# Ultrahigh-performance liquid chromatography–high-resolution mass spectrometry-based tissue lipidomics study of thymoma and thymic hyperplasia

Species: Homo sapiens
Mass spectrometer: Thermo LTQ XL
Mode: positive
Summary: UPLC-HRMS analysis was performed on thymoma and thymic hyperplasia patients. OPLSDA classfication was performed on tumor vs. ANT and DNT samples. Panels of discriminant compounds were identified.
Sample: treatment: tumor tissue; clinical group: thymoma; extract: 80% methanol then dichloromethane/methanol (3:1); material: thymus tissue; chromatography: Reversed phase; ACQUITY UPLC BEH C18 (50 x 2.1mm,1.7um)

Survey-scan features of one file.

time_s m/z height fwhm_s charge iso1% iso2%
452 382.331 1.3e4 28 - - -
453 794.574 1.3e5 13 1 51 -
453 794.647 1.2e5 13 - - -
453 794.543 6.1e4 14 - - -
453 794.522 4.3e4 11 - - -
453 784.520 3.6e4 14 - - -
453 429.420 2.2e4 11 - - -
453 769.532 2.0e4 7 - - -
453 758.522 1.7e4 9 - - -
453 782.541 1.6e4 7 - - -
453 795.702 1.5e4 9 - - -
453 819.570 1.4e4 10 - - -
454 785.629 3.2e4 9 - - -
454 794.687 3.0e4 7 - - -
454 796.633 2.8e4 6 - - -
454 887.564 2.2e4 8 1 69 -
455 522.524 5.9e4 10 1 30 -
455 785.641 1.9e4 5 - - -
455 274.275 1.7e4 6 - - -
455 758.616 1.6e4 23 - - -
456 100.512 9.9e4 14 - - -
456 810.557 6.0e4 12 1 57 -
456 814.560 3.5e4 16 1 54 -
456 795.566 3.4e4 12 - - -
456 818.567 2.6e4 14 - - -
456 100.623 2.4e4 11 - - -
456 758.507 1.4e4 7 - - -
457 810.640 9.5e4 13 1 46 -
457 784.561 7.2e4 11 - - -
457 758.544 3.2e4 4 1 55 -
457 782.592 2.4e4 14 - - -
457 794.721 1.9e4 17 - - -
457 904.634 1.7e4 6 - - -
457 782.607 1.7e4 6 - - -
457 759.541 1.4e4 11 - - -
458 766.606 1.7e4 7 - - -
458 810.688 1.7e4 12 - - -
458 758.636 1.3e4 11 - - -
459 200.094 4.2e4 9 - - -
459 834.563 2.6e4 12 - - -
459 811.534 2.5e4 5 - - -
459 826.557 2.4e4 19 - - -
460 822.625 8.8e4 28 - - -
460 705.576 3.1e4 36 - - -
460 724.464 2.6e4 11 - - -
460 966.191 1.7e4 11 - - -
460 304.300 1.7e4 46 - - -
460 724.601 1.6e4 4 - - -
461 724.489 5.7e4 11 - - -
461 724.589 3.7e4 14 - - -
461 820.642 2.7e4 9 - - -
461 202.653 2.4e4 18 - - -
461 728.540 2.0e4 14 - - -
461 811.685 1.8e4 7 - - -
461 706.517 1.7e4 5 - - -
461 724.636 1.5e4 11 - - -
461 202.904 1.4e4 15 - - -
462 811.631 5.6e4 13 - - -
462 725.503 4.1e4 16 - - -
462 810.544 3.7e4 11 - - -
462 724.444 2.0e4 5 - - -
462 810.710 1.4e4 16 - - -
463 724.609 1.8e4 15 - - -
464 200.092 3.6e4 5 - - -
464 814.611 2.6e4 14 - - -
464 834.637 2.4e4 19 - - -
464 724.647 2.2e4 4 - - -
464 429.430 2.1e4 5 - - -
464 724.619 1.8e4 12 - - -
464 724.430 1.7e4 11 - - -
464 810.738 1.7e4 9 - - -
464 724.408 1.5e4 6 - - -
464 811.663 1.5e4 11 - - -
465 725.561 4.6e4 11 - - -
465 200.094 3.5e4 4 - - -
465 181.134 2.4e4 15 - - -
465 764.573 2.0e4 17 - - -
466 810.496 2.2e4 11 - - -
466 707.517 1.4e4 17 - - -
466 1046.792 3.4e4 15 1 78 41
466 810.520 1.4e4 12 - - -
467 780.590 1.2e5 16 1 39 -
467 200.097 4.0e4 4 - - -
467 724.466 3.2e4 11 1 48 -
467 582.508 2.3e4 11 1 48 -
467 746.510 1.9e4 23 1 74 -
467 823.627 1.9e4 25 - - -
467 725.577 1.8e4 14 - - -
467 784.634 1.4e4 9 - - -
468 724.556 9.2e4 13 - - -
468 198.225 5.3e4 19 - - -
468 794.562 3.7e4 21 - - -
468 725.495 3.4e4 11 - - -
468 608.381 2.1e4 14 - - -
468 607.376 1.8e4 10 - - -
469 725.512 4.4e4 9 - - -
469 744.555 2.9e4 15 - - -
469 551.300 1.9e4 11 - - -
470 200.094 3.6e4 7 - - -
470 931.608 3.0e4 21 - - -
